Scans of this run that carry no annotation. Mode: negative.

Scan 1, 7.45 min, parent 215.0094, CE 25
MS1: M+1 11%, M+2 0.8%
215.009 999
215.048 6
215.058 9
215.128 8

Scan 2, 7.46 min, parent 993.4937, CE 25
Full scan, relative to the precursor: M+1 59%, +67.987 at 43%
241.010 106
255.232 69
301.235 72
303.232 112
391.225 63
553.277 68
857.518 999

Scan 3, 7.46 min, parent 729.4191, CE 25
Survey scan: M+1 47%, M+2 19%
136.249 325
290.223 336
301.229 999
518.481 384

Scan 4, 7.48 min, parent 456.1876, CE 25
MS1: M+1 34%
84.944 288
199.878 292
253.149 334
301.208 999

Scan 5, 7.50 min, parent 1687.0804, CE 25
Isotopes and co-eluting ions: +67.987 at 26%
241.012 110
255.232 103
303.233 134
391.227 80
553.279 75
857.519 999

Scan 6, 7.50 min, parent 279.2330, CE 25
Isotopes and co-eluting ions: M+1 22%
110.934 19
279.233 999

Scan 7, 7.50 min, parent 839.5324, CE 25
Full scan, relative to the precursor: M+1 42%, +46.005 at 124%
75.008 76
110.085 77
110.938 77
113.023 142
144.901 86
279.232 459
281.247 96
301.167 235
301.205 131
301.238 174
303.235 106
327.232 145
771.517 181
787.333 77
839.533 999

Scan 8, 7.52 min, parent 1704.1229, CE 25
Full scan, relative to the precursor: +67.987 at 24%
229.196 54
279.233 607
280.236 120
283.243 287
284.246 90
301.218 94
327.233 885
328.236 275
504.313 143
505.317 45
814.539 999
815.543 904

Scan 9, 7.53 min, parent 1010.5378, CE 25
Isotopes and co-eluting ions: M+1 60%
110.933 44
112.985 999
180.972 84
301.226 70

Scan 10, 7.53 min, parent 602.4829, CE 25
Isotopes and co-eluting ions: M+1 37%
171.868 5
262.867 6
301.230 17
602.483 999

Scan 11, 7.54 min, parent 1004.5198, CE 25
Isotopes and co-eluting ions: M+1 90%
146.960 344
165.062 79
174.956 999
199.858 78
389.197 69
545.901 66
679.998 67
949.361 68

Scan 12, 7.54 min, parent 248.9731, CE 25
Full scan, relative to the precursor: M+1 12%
248.912 7
248.973 999
249.035 10
249.149 6

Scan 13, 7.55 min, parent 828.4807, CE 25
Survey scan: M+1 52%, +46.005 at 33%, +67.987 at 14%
140.010 63
196.037 50
229.196 51
253.217 592
255.230 45
283.243 359
301.216 96
303.231 58
304.235 82
305.241 54
327.191 62
327.233 999
450.262 133
518.255 53
760.494 888
768.536 110
828.482 150

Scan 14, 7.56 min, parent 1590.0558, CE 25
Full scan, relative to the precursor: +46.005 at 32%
132.752 45
140.011 87
144.898 48
231.389 59
253.217 675
254.221 134
283.243 357
284.249 83
284.437 47
303.232 116
327.233 999
328.236 260
344.192 47
450.264 135
760.494 585
761.498 582
810.505 82
811.505 92
954.621 52
988.653 59
1294.404 54
1538.962 52

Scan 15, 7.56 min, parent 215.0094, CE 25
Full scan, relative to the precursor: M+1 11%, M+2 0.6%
214.960 9
215.009 999
215.128 11

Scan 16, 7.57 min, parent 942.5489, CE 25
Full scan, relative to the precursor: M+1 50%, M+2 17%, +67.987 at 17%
112.985 999
301.213 57

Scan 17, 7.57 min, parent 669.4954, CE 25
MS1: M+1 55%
144.906 718
301.212 999
464.468 672
516.889 711

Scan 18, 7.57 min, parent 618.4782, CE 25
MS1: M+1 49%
102.926 41
110.934 50
143.984 43
159.804 38
188.997 45
220.189 39
301.210 73
301.241 68
361.305 47
618.478 999

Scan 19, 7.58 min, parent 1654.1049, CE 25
80.038 77
202.086 90
211.062 86
228.164 178
253.217 220
279.233 248
283.244 143
301.228 125
303.233 999
327.232 337
764.523 768
814.540 818
1012.290 86

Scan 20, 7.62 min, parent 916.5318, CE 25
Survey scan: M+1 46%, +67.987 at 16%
112.985 999
226.907 79
301.215 61

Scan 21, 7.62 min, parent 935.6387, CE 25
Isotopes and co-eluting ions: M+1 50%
146.082 102
217.119 64
259.112 44
277.123 999
301.203 40
301.243 45
629.515 46
688.534 50
889.631 47

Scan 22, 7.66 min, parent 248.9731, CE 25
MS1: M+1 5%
248.973 999
249.035 12
249.150 5

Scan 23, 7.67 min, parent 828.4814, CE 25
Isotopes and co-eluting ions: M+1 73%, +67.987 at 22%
140.011 75
152.995 98
168.031 57
197.214 68
253.217 679
255.233 168
279.232 92
283.243 420
301.215 165
301.765 56
303.235 106
304.236 68
305.239 76
327.233 999
391.226 67
432.257 75
450.264 194
518.249 94
741.436 65
760.493 950
768.544 209
828.483 222

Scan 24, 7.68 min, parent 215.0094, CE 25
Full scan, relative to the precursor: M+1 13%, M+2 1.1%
214.961 6
214.970 5
215.009 999
215.059 8
215.127 9

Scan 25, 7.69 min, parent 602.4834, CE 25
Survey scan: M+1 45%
301.223 34
429.338 7
436.814 8
445.783 8
464.193 7
555.106 8
602.483 999

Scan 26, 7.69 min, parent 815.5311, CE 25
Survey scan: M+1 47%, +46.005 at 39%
75.008 78
113.024 111
180.839 50
224.068 74
253.218 56
279.233 612
280.237 186
283.244 169
284.246 117
303.233 374
304.238 164
327.233 353
328.238 279
334.721 58
346.751 45
529.310 66
544.431 49
815.535 999

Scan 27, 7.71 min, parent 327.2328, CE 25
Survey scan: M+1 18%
144.909 114
229.195 174
283.243 846
301.204 203
327.229 999

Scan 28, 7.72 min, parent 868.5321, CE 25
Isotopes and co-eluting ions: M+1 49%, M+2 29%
112.985 999
144.902 43
253.216 46
301.235 100
303.232 149
345.243 42
623.468 44
736.491 50
808.549 112
868.538 112

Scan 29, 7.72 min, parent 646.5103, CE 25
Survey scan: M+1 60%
94.943 40
144.897 51
168.048 40
301.226 41
343.304 46
390.264 43
646.509 999

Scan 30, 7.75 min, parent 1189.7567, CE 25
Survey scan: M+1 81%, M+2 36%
205.159 45
231.174 34
233.154 324
257.154 111
913.584 171
955.594 67
983.599 27
1171.747 621
1189.756 999

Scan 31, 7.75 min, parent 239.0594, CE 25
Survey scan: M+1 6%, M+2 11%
195.138 81
223.028 999

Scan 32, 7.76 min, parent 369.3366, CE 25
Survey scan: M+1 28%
165.186 29
199.844 29
301.221 83
323.332 50
369.337 999

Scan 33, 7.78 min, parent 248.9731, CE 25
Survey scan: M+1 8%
248.973 999
249.036 13
249.149 5

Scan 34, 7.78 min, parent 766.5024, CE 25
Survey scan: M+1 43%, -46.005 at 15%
168.042 93
255.233 336
259.243 77
301.215 52
303.233 999
480.271 58
706.560 499
766.509 689

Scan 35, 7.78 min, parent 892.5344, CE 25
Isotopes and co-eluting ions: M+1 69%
87.007 119
112.985 450
152.995 132
229.898 82
255.233 343
259.294 64
283.242 117
303.231 59
327.234 319
391.225 125
413.301 62
413.509 60
516.833 61
582.303 57
733.238 56
892.535 999

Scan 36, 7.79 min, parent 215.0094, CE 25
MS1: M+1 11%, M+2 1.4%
214.960 9
215.009 999
215.048 5
215.058 6
215.071 5
215.128 8

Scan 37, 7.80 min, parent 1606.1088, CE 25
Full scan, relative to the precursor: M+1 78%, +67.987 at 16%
253.217 237
279.233 999
301.212 110
303.233 622
504.312 74
740.524 719
790.539 740

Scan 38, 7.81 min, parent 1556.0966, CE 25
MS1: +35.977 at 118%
110.934 66
126.219 60
253.216 309
254.220 84
279.233 999
279.582 74
280.236 248
301.212 74
303.233 122
374.247 64
740.526 699
741.529 679
769.500 181
1050.535 77
1081.155 73
1361.855 71

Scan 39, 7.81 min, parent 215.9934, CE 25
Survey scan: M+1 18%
144.008 17
215.993 999

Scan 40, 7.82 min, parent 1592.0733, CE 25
140.011 54
196.038 45
229.195 59
279.198 48
279.233 821
280.237 142
283.243 390
284.247 99
301.225 203
327.233 999
328.237 313
476.278 170
477.282 74
786.509 805
787.512 735

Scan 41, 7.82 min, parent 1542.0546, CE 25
78.666 72
81.743 73
83.803 59
86.141 66
98.286 68
121.130 60
126.214 61
279.232 751
280.237 220
283.242 406
284.244 75
301.219 197
303.233 98
327.233 999
328.237 302
401.113 65
476.277 228
786.510 684
787.510 718
860.270 76
1240.438 82

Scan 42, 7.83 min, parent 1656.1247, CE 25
168.042 55
279.233 465
280.236 115
301.206 43
303.233 999
304.236 251
504.310 65
790.541 751
791.543 799

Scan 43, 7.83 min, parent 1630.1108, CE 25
125.038 44
144.887 48
224.069 45
255.233 357
256.238 79
257.227 81
259.242 69
279.233 390
280.236 120
301.218 615
302.219 206
303.233 999
304.236 301
480.312 62
504.308 69
572.304 46
764.525 583
765.528 595
790.539 685
791.542 575
1319.458 49
1523.286 52

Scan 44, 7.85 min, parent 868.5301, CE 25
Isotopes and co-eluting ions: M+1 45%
112.985 999

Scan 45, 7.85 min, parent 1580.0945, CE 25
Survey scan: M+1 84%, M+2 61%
184.874 49
229.023 71
253.217 325
255.232 292
257.228 101
279.233 953
301.217 722
303.234 74
480.316 47
740.523 893
764.524 999

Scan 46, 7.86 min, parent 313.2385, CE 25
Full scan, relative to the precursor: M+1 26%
75.008 999
83.883 52
110.935 78
253.208 62
255.233 367
269.215 109
313.239 747

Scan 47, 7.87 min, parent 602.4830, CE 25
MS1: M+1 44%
150.616 12
301.226 14
602.483 999

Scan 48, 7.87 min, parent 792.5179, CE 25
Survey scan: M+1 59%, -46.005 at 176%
253.217 45
255.233 49
259.242 61
279.232 348
280.236 170
281.248 321
301.217 120
303.233 999
304.236 259
305.239 104
329.247 69
506.291 55
740.529 50
792.526 873

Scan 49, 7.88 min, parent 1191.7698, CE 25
205.157 78
277.181 130
301.209 56
301.242 63
417.763 57
521.275 57
544.006 56
739.443 69
755.436 62
913.595 97
931.583 59
973.602 119
1191.770 999

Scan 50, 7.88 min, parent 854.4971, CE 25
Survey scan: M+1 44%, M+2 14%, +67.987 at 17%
110.932 63
140.011 80
144.892 58
226.146 60
279.233 855
280.235 82
281.238 71
283.242 326
301.218 206
303.233 705
304.236 265
305.240 136
306.244 104
327.233 986
335.408 58
476.280 178
586.107 63
753.864 62
786.509 999
794.558 412
795.810 70
832.402 73

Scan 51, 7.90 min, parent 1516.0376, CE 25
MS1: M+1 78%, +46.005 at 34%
87.741 63
113.722 76
130.531 68
134.661 74
140.011 81
199.835 88
253.218 392
255.232 335
259.244 129
281.228 257
301.200 253
301.242 210
303.233 999
325.218 203
736.494 658
760.495 606
874.496 87
1462.243 82

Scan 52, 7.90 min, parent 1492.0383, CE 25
182.130 45
253.217 406
259.243 51
279.232 133
301.230 112
303.233 999
450.260 70
736.492 710
745.502 113

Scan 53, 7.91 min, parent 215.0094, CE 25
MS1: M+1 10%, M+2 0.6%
214.960 8
215.009 999
215.048 5
215.058 7
215.127 10

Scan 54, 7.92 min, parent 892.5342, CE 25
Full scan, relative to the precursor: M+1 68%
112.985 999
168.041 44
301.235 109
327.233 74
824.556 55
892.527 132

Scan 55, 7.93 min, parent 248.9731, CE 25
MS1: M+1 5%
248.973 999
249.035 13
249.149 5

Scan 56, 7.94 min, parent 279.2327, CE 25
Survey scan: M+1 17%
230.120 18
279.233 999

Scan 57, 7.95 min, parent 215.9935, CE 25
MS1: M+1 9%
144.008 22
215.993 999

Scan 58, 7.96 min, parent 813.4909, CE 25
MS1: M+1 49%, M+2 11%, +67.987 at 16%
152.995 55
255.233 238
279.233 712
301.221 42
303.234 107
304.236 102
329.247 59
330.254 53
745.503 999
753.534 41

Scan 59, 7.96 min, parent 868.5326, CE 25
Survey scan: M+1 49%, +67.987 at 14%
112.985 999
255.232 119
279.232 40
301.211 113
303.232 69
736.491 89
868.536 270

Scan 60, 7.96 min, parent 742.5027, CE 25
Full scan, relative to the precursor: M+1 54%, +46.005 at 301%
254.221 43
255.233 332
279.233 999
280.238 103
281.243 56
301.219 51
742.507 564

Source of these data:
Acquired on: Thermo Q Exactive Plus Orbitrap
Run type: pooled QC
Method: negative mode, reversed phase C18
Sample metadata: chromatography: Reversed phase; ACQUITY UPLC CSH C18 (100 x 2.1mm,1.7um); material: Liver
Dataset: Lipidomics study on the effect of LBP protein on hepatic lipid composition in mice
